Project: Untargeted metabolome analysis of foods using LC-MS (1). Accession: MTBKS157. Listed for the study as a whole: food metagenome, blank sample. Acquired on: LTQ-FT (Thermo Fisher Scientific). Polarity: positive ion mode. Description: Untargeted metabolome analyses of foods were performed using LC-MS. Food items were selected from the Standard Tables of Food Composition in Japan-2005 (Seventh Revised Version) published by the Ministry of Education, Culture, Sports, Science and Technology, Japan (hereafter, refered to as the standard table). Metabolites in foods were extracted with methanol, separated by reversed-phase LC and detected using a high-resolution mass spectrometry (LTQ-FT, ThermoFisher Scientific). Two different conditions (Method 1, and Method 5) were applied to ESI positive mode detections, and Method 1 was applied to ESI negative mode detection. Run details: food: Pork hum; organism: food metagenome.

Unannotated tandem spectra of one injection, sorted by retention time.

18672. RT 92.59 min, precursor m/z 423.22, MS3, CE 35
mz <- c(381.60, 380.34, 267.31, 240.71)
intensity <- c(6, 100, 23, 9)

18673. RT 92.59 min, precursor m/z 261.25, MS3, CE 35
mz <- c(243.30, 232.93, 215.21, 201.17, 187.10, 179.11, 173.31, 163.13, 160.93, 159.08, 148.83, 145.10, 137.00, 134.89, 121.07, 112.97, 105.19, 97.15)
intensity <- c(100, 16, 17, 5, 10, 7, 8, 15, 7, 6, 11, 7, 11, 9, 5, 7, 12, 9)

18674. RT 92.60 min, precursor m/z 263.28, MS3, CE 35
mz <- c(245.21, 219.28, 190.82, 175.11, 165.05, 163.19, 160.87, 151.15, 149.02, 120.94, 100.05, 99.02, 94.97)
intensity <- c(100, 3, 9, 18, 33, 21, 12, 6, 7, 13, 13, 6, 19)

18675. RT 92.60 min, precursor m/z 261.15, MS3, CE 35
mz <- c(243.18, 232.96, 201.29, 161.16, 147.02, 135.19, 132.89, 121.12)
intensity <- c(100, 11, 25, 9, 15, 19, 7, 6)

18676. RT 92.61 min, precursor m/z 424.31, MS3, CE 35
mz <- c(396.53, 381.25)
intensity <- c(49, 100)

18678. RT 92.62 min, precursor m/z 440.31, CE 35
mz <- c(423.35, 422.23, 398.21, 397.22)
intensity <- c(56, 100, 13, 26)

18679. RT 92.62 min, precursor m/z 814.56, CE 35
mz <- c(800.00, 798.24, 796.57, 795.56, 770.44, 516.93, 490.04, 489.25)
intensity <- c(5, 4, 100, 19, 5, 4, 5, 5)

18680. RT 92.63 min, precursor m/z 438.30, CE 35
mz <- c(420.39, 284.40, 266.39)
intensity <- c(100, 30, 5)

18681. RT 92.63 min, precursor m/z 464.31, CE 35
mz <- c(446.40, 310.36, 292.32)
intensity <- c(100, 33, 4)

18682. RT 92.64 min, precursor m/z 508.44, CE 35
mz <- c(491.29, 490.44, 473.02, 395.32, 367.26, 323.06, 283.36, 281.27, 263.05, 238.06, 235.15, 203.18, 189.12, 183.97, 181.18, 178.23, 174.95, 149.02)
intensity <- c(17, 100, 7, 9, 11, 3, 3, 7, 4, 4, 4, 12, 5, 11, 5, 3, 6, 10)

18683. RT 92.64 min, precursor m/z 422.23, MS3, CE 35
mz <- c(405.19, 379.19, 268.55, 267.11, 137.82)
intensity <- c(5, 100, 7, 20, 12)

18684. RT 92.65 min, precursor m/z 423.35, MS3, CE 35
mz <- c(380.35, 364.44, 269.29, 263.04)
intensity <- c(100, 9, 13, 6)

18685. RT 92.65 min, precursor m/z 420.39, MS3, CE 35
mz <- c(266.36)
intensity <- c(100)

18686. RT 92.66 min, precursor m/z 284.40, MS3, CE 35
mz <- c(266.49, 240.36, 201.07, 152.08, 126.13, 98.10)
intensity <- c(9, 100, 28, 18, 18, 41)

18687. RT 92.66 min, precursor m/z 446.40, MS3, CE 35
mz <- c(292.44)
intensity <- c(100)

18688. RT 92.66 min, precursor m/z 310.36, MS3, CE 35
mz <- c(310.09, 292.34, 268.31, 266.03, 242.41, 163.07, 151.27, 100.01)
intensity <- c(4, 100, 6, 22, 9, 3, 22, 12)

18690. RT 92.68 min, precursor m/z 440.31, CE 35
mz <- c(423.32, 422.43, 398.21, 397.23, 380.20)
intensity <- c(100, 45, 30, 9, 5)

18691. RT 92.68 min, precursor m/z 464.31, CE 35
mz <- c(446.39, 310.42, 292.44)
intensity <- c(100, 39, 8)

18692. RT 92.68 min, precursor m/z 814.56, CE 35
mz <- c(797.52, 796.75, 796.03, 756.57, 753.95, 483.51, 326.88, 292.25)
intensity <- c(24, 100, 53, 21, 12, 8, 72, 21)

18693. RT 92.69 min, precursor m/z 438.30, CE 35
mz <- c(420.31, 395.18, 284.36, 266.34)
intensity <- c(100, 3, 37, 4)

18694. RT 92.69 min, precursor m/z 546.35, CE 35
mz <- c(528.38, 518.83, 503.41, 489.21, 438.35, 414.35, 385.49, 293.36, 183.95)
intensity <- c(100, 7, 5, 4, 5, 4, 5, 3, 81)

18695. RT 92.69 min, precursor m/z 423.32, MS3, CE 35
mz <- c(380.28, 379.11, 169.66, 128.01)
intensity <- c(100, 59, 40, 15)

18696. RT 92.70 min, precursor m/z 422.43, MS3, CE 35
mz <- c(405.24, 379.09, 268.28, 254.23, 180.10, 137.59)
intensity <- c(50, 100, 20, 8, 8, 10)

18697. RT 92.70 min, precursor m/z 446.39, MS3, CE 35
mz <- c(292.38)
intensity <- c(100)

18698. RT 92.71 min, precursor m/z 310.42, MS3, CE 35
mz <- c(292.46, 268.33, 266.36, 250.20, 240.42, 183.65, 150.95, 128.11, 111.10, 109.05, 94.86)
intensity <- c(100, 73, 62, 26, 35, 5, 8, 22, 54, 32, 15)

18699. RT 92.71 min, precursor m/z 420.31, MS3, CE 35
mz <- c(266.38)
intensity <- c(100)

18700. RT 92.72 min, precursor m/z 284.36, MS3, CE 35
mz <- c(266.25, 240.08, 97.72)
intensity <- c(100, 30, 17)

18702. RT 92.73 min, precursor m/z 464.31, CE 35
mz <- c(446.31, 310.37, 292.38)
intensity <- c(100, 32, 5)

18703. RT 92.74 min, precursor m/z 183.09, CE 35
mz <- c(164.89, 146.92, 128.87)
intensity <- c(100, 44, 10)

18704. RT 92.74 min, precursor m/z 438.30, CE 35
mz <- c(420.33, 395.10, 284.30, 266.23)
intensity <- c(100, 3, 24, 5)

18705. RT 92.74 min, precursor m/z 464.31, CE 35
mz <- c(447.44, 446.70, 311.45, 293.45)
intensity <- c(100, 12, 23, 7)

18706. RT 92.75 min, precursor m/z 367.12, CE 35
mz <- c(349.34, 321.14, 205.07)
intensity <- c(10, 4, 100)

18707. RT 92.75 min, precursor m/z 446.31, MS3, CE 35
mz <- c(292.34)
intensity <- c(100)

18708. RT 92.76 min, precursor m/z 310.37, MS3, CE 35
mz <- c(292.47, 137.49, 111.77, 97.27, 95.00)
intensity <- c(100, 49, 22, 28, 64)

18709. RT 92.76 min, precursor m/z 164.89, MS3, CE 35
mz <- c(146.86, 129.48, 128.87, 120.91, 110.96, 98.95)
intensity <- c(100, 5, 22, 3, 3, 6)

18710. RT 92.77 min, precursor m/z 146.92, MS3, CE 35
mz <- c(129.08, 111.08, 102.88, 83.07, 68.79)
intensity <- c(26, 9, 4, 5, 100)

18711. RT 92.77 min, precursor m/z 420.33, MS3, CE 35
mz <- c(266.34)
intensity <- c(100)

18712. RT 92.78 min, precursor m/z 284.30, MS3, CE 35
mz <- c(266.67, 96.80)
intensity <- c(100, 24)

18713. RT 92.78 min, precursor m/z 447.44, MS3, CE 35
mz <- c(293.43, 292.33)
intensity <- c(100, 13)

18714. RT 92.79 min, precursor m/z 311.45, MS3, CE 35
mz <- c(311.61, 293.23, 229.13, 86.49)
intensity <- c(44, 12, 17, 100)

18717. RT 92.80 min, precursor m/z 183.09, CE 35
mz <- c(164.92, 146.86, 128.92)
intensity <- c(100, 47, 10)

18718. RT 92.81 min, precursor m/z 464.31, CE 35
mz <- c(447.35, 446.35, 311.40, 310.28, 293.38)
intensity <- c(100, 12, 29, 6, 5)

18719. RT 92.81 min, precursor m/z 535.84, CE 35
mz <- c(526.15, 518.76, 517.47, 503.47, 494.67, 489.30, 423.16, 377.58, 375.10, 295.07, 282.94, 255.48, 244.29, 199.00, 190.03, 181.08)
intensity <- c(34, 67, 100, 37, 35, 33, 31, 56, 14, 11, 18, 27, 44, 9, 64, 11)

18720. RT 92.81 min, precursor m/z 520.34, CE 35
mz <- c(502.50, 439.48, 281.26, 184.00)
intensity <- c(100, 4, 4, 18)

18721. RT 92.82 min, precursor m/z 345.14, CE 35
mz <- c(330.25, 329.28, 328.28, 327.21, 326.27, 317.17, 309.11, 303.95, 295.38, 280.39, 267.75, 249.73, 248.95, 212.73, 207.21, 183.01, 152.76, 146.92)
intensity <- c(6, 17, 3, 100, 31, 6, 33, 5, 6, 5, 5, 4, 8, 3, 5, 39, 10, 3)

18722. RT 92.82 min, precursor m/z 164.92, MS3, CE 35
mz <- c(146.90, 128.85)
intensity <- c(100, 41)

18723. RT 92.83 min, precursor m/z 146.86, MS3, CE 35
mz <- c(128.84, 111.07, 103.09, 86.95, 84.73, 83.07, 68.91)
intensity <- c(61, 8, 9, 12, 5, 7, 100)

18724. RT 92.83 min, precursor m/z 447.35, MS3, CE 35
mz <- c(293.48, 292.52)
intensity <- c(100, 27)

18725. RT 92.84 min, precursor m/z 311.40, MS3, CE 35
mz <- c(293.49, 267.23, 266.44)
intensity <- c(100, 67, 67)

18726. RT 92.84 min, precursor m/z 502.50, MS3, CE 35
mz <- c(443.30)
intensity <- c(100)

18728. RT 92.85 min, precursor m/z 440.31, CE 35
mz <- c(422.21, 397.16, 285.50)
intensity <- c(100, 33, 3)

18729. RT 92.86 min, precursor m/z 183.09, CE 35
mz <- c(164.94, 146.91, 128.97)
intensity <- c(100, 51, 11)

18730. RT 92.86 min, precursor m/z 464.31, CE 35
mz <- c(447.41, 446.31, 311.35, 310.33, 293.39)
intensity <- c(100, 71, 26, 21, 6)

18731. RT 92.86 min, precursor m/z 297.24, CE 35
mz <- c(279.15, 239.30)
intensity <- c(100, 7)

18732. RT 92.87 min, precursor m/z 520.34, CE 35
mz <- c(502.51, 183.98)
intensity <- c(100, 30)

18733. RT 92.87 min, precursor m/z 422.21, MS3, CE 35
mz <- c(404.13, 379.13, 267.33, 266.28)
intensity <- c(7, 100, 7, 18)

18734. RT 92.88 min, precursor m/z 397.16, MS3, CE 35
mz <- c(299.64, 298.98, 241.29, 173.09, 126.30)
intensity <- c(20, 100, 9, 4, 8)

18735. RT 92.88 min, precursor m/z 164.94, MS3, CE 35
mz <- c(146.95, 128.89)
intensity <- c(100, 22)

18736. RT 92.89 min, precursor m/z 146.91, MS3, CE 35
mz <- c(128.97, 110.86, 68.84)
intensity <- c(19, 17, 100)

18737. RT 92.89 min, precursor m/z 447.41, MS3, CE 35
mz <- c(293.46, 292.49)
intensity <- c(100, 18)
